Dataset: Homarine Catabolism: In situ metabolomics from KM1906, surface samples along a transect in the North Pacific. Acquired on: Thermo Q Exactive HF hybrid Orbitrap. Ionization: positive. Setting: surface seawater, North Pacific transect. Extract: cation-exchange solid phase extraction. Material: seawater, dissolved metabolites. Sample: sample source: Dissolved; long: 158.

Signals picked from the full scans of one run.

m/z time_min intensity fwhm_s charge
170.154 9.18 1.6e4 13 -
97.017 9.19 7.9e4 121 -
201.092 9.19 3.5e4 17 -
228.123 9.19 2.0e4 25 -
135.055 9.19 1.9e4 10 -
270.148 9.21 1.8e4 10 -
182.081 9.23 3.4e4 17 -
202.107 9.23 1.9e4 21 -
115.087 9.23 1.7e4 21 -
141.955 9.23 1.6e4 9 -
66.035 9.24 2.6e4 50 -
213.094 9.24 2.1e4 15 -
170.117 9.24 1.5e4 54 -
226.211 9.24 1.5e4 17 -
212.165 9.24 1.5e4 6 -
140.903 9.26 4.1e4 27 -
226.107 9.26 3.8e4 45 -
147.080 9.26 2.0e4 29 -
536.824 9.26 1.9e4 11 -
286.117 9.26 1.8e4 17 -
208.169 9.26 1.6e4 11 -
263.952 9.26 1.5e4 15 -
196.865 9.27 3.8e4 18 -
407.953 9.27 2.7e4 30 -
73.085 9.27 1.9e4 48 -
148.039 9.27 1.6e4 31 -
416.216 9.27 1.5e4 19 -
198.128 9.27 1.5e4 9 -
129.102 9.27 1.5e4 8 -
96.922 9.29 4.0e4 31 -
351.991 9.29 3.9e4 31 -
198.862 9.29 3.7e4 21 -
254.824 9.29 2.3e4 25 -
185.117 9.29 1.6e4 32 -
243.207 9.29 1.5e4 20 -
294.032 9.30 4.3e4 35 -
174.994 9.30 2.9e4 28 -
139.112 9.30 1.7e4 52 -
99.092 9.30 1.6e4 16 -
288.155 9.32 2.4e4 14 -
143.107 9.32 2.4e4 188 -
174.112 9.32 2.2e4 135 -
312.872 9.32 1.5e4 8 -
98.097 9.33 6.1e4 109 -
409.950 9.33 2.3e4 29 -
274.932 9.33 1.7e4 26 -
209.154 9.33 1.5e4 14 -
146.000 9.37 5.0e4 14 -
353.936 9.37 2.5e4 37 -
147.997 9.37 2.1e4 10 -
217.118 9.37 2.0e4 33 -
123.067 9.37 1.9e4 34 -
198.149 9.37 1.9e4 108 -
476.857 9.37 1.7e4 11 -
136.062 9.37 1.6e4 46 -
102.067 9.37 1.6e4 25 -
357.098 9.37 1.6e4 24 -
416.373 9.37 1.5e4 10 -
392.287 9.38 4.3e4 319 -
144.102 9.38 2.4e4 25 -
574.853 9.38 2.3e4 35 -
414.839 9.38 1.7e4 9 -
60.058 9.40 5.2e4 121 -
115.050 9.40 3.3e4 14 -
183.102 9.40 1.6e4 20 -
141.983 9.40 1.5e4 9 -
261.144 9.41 2.1e4 33 -
105.068 9.41 1.8e4 59 -
249.185 9.41 1.6e4 15 -
129.077 9.41 1.6e4 25 -
140.143 9.41 1.6e4 11 -
130.134 9.41 1.5e4 14 -
276.895 9.43 3.8e4 14 -
336.862 9.43 2.2e4 14 -
369.135 9.43 2.1e4 94 -
134.081 9.45 6.2e4 37 -
190.953 9.45 2.1e4 9 -
133.061 9.45 2.1e4 25 -
284.294 9.45 1.8e4 57 -
230.916 9.46 2.7e4 129 -
138.973 9.46 1.6e4 10 -
208.934 9.48 3.5e4 175 -
477.869 9.48 2.4e4 10 -
241.003 9.48 1.5e4 39 -
84.081 9.48 1.5e4 5 -
143.081 9.49 4.6e4 19 -
106.075 9.49 2.6e4 48 -
289.176 9.49 2.4e4 61 -
227.266 9.49 2.1e4 29 -
282.030 9.49 1.9e4 16 -
140.107 9.49 1.7e4 10 -
460.855 9.49 1.6e4 11 -
158.137 9.49 1.6e4 5 -
255.021 9.51 1.8e4 16 -
158.081 9.51 1.7e4 27 -
145.097 9.51 1.7e4 9 -
165.066 9.51 1.6e4 10 -
157.170 9.51 1.6e4 24 -
141.954 9.52 1.8e4 12 -
193.134 9.52 1.7e4 46 -
210.930 9.54 1.8e4 24 -
148.097 9.55 2.3e4 42 -
202.144 9.57 1.9e4 42 -
87.064 9.58 1.6e4 18 -
121.101 9.58 1.6e4 11 -
114.066 9.60 2.0e4 39 -
182.048 9.62 3.2e4 41 -
343.154 9.62 1.8e4 74 -
110.060 9.62 1.8e4 74 -
140.037 9.62 1.5e4 24 -
366.373 9.62 1.5e4 15 -
151.062 9.63 3.4e4 13 -
256.059 9.63 2.5e4 45 -
117.102 9.63 2.1e4 117 -
445.165 9.63 1.9e4 29 -
680.480 9.63 1.7e4 24 -
156.150 9.63 1.6e4 27 -
201.087 9.63 1.5e4 11 -
207.028 9.65 2.5e4 15 -
304.899 9.65 1.8e4 12 -
136.112 9.65 1.7e4 14 -
356.279 9.65 1.7e4 33 -
124.040 9.65 1.5e4 35 -
480.862 9.65 1.5e4 16 -
160.097 9.66 3.0e4 33 -
253.028 9.66 3.0e4 17 -
166.053 9.66 2.8e4 14 -
398.913 9.66 2.0e4 10 -
142.086 9.66 1.7e4 9 -
78.046 9.66 1.6e4 7 -
212.165 9.66 1.6e4 24 -
247.049 9.68 3.2e4 16 -
194.103 9.68 1.7e4 10 -
358.877 9.68 1.7e4 20 -
130.061 9.68 1.5e4 21 -
123.117 9.70 2.1e4 26 -
460.854 9.70 2.0e4 17 -
477.869 9.70 1.6e4 6 -
178.107 9.71 3.5e4 35 -
113.060 9.71 1.7e4 54 -
92.071 9.71 1.7e4 54 -
141.983 9.71 1.6e4 8 -
180.102 9.71 1.5e4 14 -
112.087 9.73 3.6e4 42 -
102.055 9.73 3.3e4 20 -
188.092 9.73 2.7e4 19 -
185.117 9.73 1.9e4 20 -
381.297 9.73 1.7e4 29 -
314.147 9.74 2.1e4 64 -
424.124 9.74 1.7e4 11 -
243.207 9.74 1.5e4 15 -
111.067 9.76 3.3e4 77 -
142.004 9.76 2.2e4 16 -
153.077 9.76 2.0e4 95 -
294.877 9.76 1.6e4 16 -
188.027 9.76 1.5e4 43 -
228.123 9.77 2.4e4 34 -
106.053 9.77 1.8e4 41 -
166.975 9.77 1.6e4 18 -
213.094 9.79 1.7e4 27 -
229.118 9.79 1.5e4 5 -
162.112 9.80 6.8e4 19 -
250.051 9.80 6.2e4 85 -
187.144 9.80 4.2e4 19 -
216.123 9.80 2.3e4 16 -
107.061 9.80 1.9e4 62 -
164.981 9.80 1.5e4 7 -
224.113 9.82 3.5e4 22 -
109.076 9.82 2.4e4 36 -
131.082 9.82 2.0e4 26 -
139.112 9.82 1.9e4 60 -
146.980 9.84 8.1e4 328 -
102.092 9.84 7.6e4 79 -
136.047 9.84 3.9e4 15 -
63.027 9.84 2.1e4 15 -
275.928 9.84 1.8e4 14 -
116.127 9.84 1.7e4 29 -
194.103 9.84 1.5e4 6 -
143.045 9.85 3.2e4 17 -
537.166 9.85 2.0e4 5 -
360.324 9.85 1.6e4 52 -
130.065 9.85 1.5e4 16 -
147.080 9.87 1.6e4 42 -
253.005 9.88 1.9e4 13 -
196.060 9.88 1.7e4 11 -
574.853 9.88 1.5e4 8 -
151.097 9.90 2.2e4 84 -
129.102 9.90 1.7e4 15 -
249.185 9.90 1.5e4 7 -
146.118 9.91 3.5e4 15 -
218.139 9.91 1.8e4 17 -
271.129 9.91 1.8e4 15 -
210.076 9.91 1.5e4 11 -
66.034 9.93 2.2e4 48 -
111.044 9.93 1.5e4 7 -
155.054 9.94 1.6e4 7 -
226.035 9.94 1.5e4 29 -
126.091 9.94 1.5e4 22 -
241.003 9.96 1.6e4 6 -
109.065 9.96 1.5e4 16 -
154.050 9.98 5.2e4 16 -
268.118 9.98 1.8e4 12 -
141.113 9.99 5.7e4 194 -
188.128 9.99 2.1e4 76 -
115.087 9.99 1.8e4 21 -
142.086 9.99 1.7e4 14 -
136.039 9.99 1.6e4 11 -
150.091 9.99 1.5e4 13 -
236.149 10.01 4.6e4 14 -
111.081 10.01 2.1e4 84 -
183.102 10.01 2.0e4 104 -
537.165 10.01 1.7e4 6 -
202.108 10.01 1.6e4 7 -
185.154 10.02 1.6e4 14 -
153.077 10.02 1.6e4 28 -
106.972 10.04 1.6e4 9 -
117.139 10.04 1.6e4 10 -
276.995 10.05 2.1e4 14 -
430.024 10.05 1.8e4 55 -
398.913 10.05 1.7e4 19 -
108.045 10.05 1.7e4 6 -
282.030 10.05 1.6e4 29 -
244.263 10.07 1.7e4 7 -
205.068 10.08 2.6e4 20 -
124.100 10.08 2.5e4 17 -
340.348 10.08 1.8e4 82 -
227.264 10.08 1.7e4 27 -
142.080 10.08 1.7e4 8 -
261.144 10.08 1.6e4 33 -
257.036 10.10 4.9e4 17 -
239.026 10.10 3.7e4 19 -
212.033 10.10 3.1e4 68 -
234.133 10.10 2.5e4 93 -
130.134 10.10 1.8e4 34 -
172.071 10.10 1.5e4 7 -
382.130 10.12 3.7e4 54 -
356.279 10.12 1.6e4 14 -
332.185 10.12 1.6e4 17 -
180.102 10.12 1.5e4 8 -
136.062 10.13 1.9e4 16 -
124.040 10.13 1.7e4 13 -
125.038 10.13 1.7e4 26 -
175.054 10.15 1.5e4 21 -
200.092 10.16 2.0e4 20 -
202.144 10.16 1.7e4 21 -
213.094 10.16 1.5e4 6 -
381.297 10.18 1.9e4 11 -
139.075 10.18 1.7e4 40 -
261.121 10.19 5.9e4 206 -
162.076 10.19 3.0e4 18 -
185.117 10.19 1.7e4 63 -
536.781 10.19 1.6e4 23 -
300.977 10.19 1.6e4 16 -
553.870 10.19 1.6e4 23 -
203.956 10.19 1.5e4 36 -
477.869 10.21 2.1e4 93 -
85.051 10.22 2.4e4 97 -
417.846 10.22 1.9e4 53 -
149.117 10.22 1.8e4 85 -
476.891 10.22 1.7e4 43 -
294.877 10.22 1.6e4 14 -
141.955 10.24 3.2e4 22 -
460.854 10.24 2.1e4 41 -
129.077 10.24 1.8e4 62 -
170.117 10.24 1.7e4 21 -
652.830 10.24 1.6e4 11 -
203.102 10.25 4.0e4 34 -
360.180 10.25 1.8e4 47 -
123.067 10.25 1.7e4 58 -
159.065 10.25 1.6e4 11 -
127.112 10.25 1.6e4 25 -
90.055 10.27 6.9e4 20 -
223.038 10.30 2.2e4 14 -
357.098 10.30 2.1e4 21 -
158.081 10.30 1.7e4 86 -
159.076 10.32 3.1e4 18 -
196.975 10.32 2.4e4 43 -
73.040 10.32 1.8e4 51 -
164.029 10.33 2.7e4 19 -
266.101 10.33 2.5e4 32 -
390.964 10.33 2.0e4 81 -
82.945 10.33 1.5e4 16 -
118.998 10.33 1.5e4 14 -
216.096 10.35 3.8e4 8 -
160.181 10.35 1.6e4 12 -
102.055 10.38 2.3e4 24 -
353.936 10.38 1.8e4 8 -
107.967 10.40 3.5e4 117 -
267.002 10.40 2.1e4 13 -
227.212 10.41 1.6e4 4 -
304.900 10.41 1.6e4 30 -
122.081 10.41 1.6e4 12 -
211.096 10.43 2.2e4 46 -
145.097 10.43 1.6e4 9 -
105.068 10.43 1.5e4 38 -
166.975 10.44 1.9e4 29 -
137.082 10.44 1.8e4 56 -
193.134 10.44 1.8e4 38 -
378.905 10.44 1.6e4 8 -
476.814 10.44 1.6e4 25 -
142.061 10.46 2.0e4 71 -
176.092 10.47 4.7e4 83 -
140.037 10.47 1.9e4 39 -
155.043 10.47 1.9e4 12 -
155.118 10.47 1.7e4 12 -
384.358 10.49 1.8e4 40 -
180.102 10.49 1.7e4 7 -
104.107 10.52 5.6e4 41 -
392.960 10.54 2.1e4 69 -
102.067 10.54 1.7e4 22 -
110.060 10.54 1.5e4 24 -
198.128 10.55 1.5e4 22 -
212.165 10.55 1.5e4 28 -
214.003 10.57 4.9e4 17 -
132.043 10.57 4.5e4 14 -
250.128 10.57 4.3e4 20 -
385.099 10.57 2.4e4 14 -
303.051 10.57 1.8e4 7 -
189.985 10.57 1.5e4 15 -
154.025 10.58 2.1e4 9 -
354.939 10.58 1.8e4 9 -
127.112 10.58 1.8e4 13 -
607.905 10.58 1.7e4 12 -
294.155 10.58 1.7e4 15 -
318.895 10.58 1.6e4 8 -
164.981 10.58 1.6e4 24 -
215.037 10.60 4.3e4 16 -
369.958 10.60 1.8e4 15 -
399.109 10.60 1.8e4 9 -
70.041 10.60 1.5e4 9 -
171.073 10.62 4.4e4 16 -
129.041 10.62 2.7e4 16 -
279.975 10.62 1.7e4 11 -
384.358 10.62 1.5e4 23 -
261.143 10.62 1.5e4 23 -
151.112 10.63 2.0e4 113 -
378.905 10.63 1.7e4 8 -
332.185 10.63 1.5e4 27 -
529.927 10.65 2.0e4 16 -
325.033 10.65 1.9e4 12 -
176.007 10.66 1.6e4 15 -
157.122 10.66 1.6e4 15 -
124.039 10.68 4.2e4 19 -
147.074 10.68 2.5e4 17 -
111.081 10.68 2.2e4 10 -
92.071 10.68 1.7e4 15 -
141.066 10.68 1.7e4 17 -
252.144 10.70 4.8e4 27 -
447.979 10.70 1.7e4 9 -
115.087 10.70 1.6e4 30 -
131.082 10.70 1.6e4 27 -
234.133 10.71 2.1e4 57 -
130.134 10.71 1.7e4 34 -
357.098 10.71 1.6e4 15 -
178.058 10.71 1.5e4 9 -
122.060 10.73 2.0e4 181 -
133.061 10.73 1.8e4 39 -
368.097 10.74 1.9e4 59 -
152.128 10.74 1.7e4 16 -
109.065 10.74 1.7e4 32 -
227.212 10.74 1.5e4 9 -
230.175 10.76 1.7e4 42 -
106.051 10.76 1.7e4 32 -
278.995 10.77 2.2e4 62 -
136.062 10.77 2.2e4 52 -
436.342 10.77 1.9e4 6 -
227.260 10.77 1.8e4 15 -
202.144 10.77 1.8e4 20 -
170.154 10.77 1.6e4 96 -
447.347 10.77 1.6e4 13 -
130.123 10.79 1.9e4 15 -
378.905 10.79 1.6e4 13 -
84.058 10.80 3.9e4 39 -
147.080 10.82 1.6e4 19 -
89.060 10.82 1.5e4 17 -
112.072 10.83 4.8e4 21 -
94.042 10.83 3.5e4 21 -
116.127 10.83 1.5e4 19 -
105.043 10.85 7.1e4 104 -
177.030 10.85 3.5e4 19 -
201.038 10.85 2.5e4 31 -
164.107 10.85 1.7e4 11 -
158.071 10.87 3.0e4 18 -
225.087 10.87 2.7e4 15 -
213.074 10.87 2.5e4 15 -
132.066 10.87 2.0e4 18 -
216.067 10.87 1.9e4 10 -
235.051 10.87 1.9e4 9 -
115.050 10.87 1.6e4 13 -
306.156 10.87 1.6e4 7 -
138.091 10.87 1.5e4 17 -
343.054 10.88 5.0e4 18 -
227.257 10.88 1.9e4 61 -
171.051 10.90 6.1e4 19 -
243.002 10.90 1.8e4 14 -
241.003 10.90 1.6e4 45 -
134.100 10.91 4.8e4 15 -
556.842 10.91 3.4e4 80 -
332.985 10.91 3.3e4 10 -
630.848 10.91 2.7e4 8 -
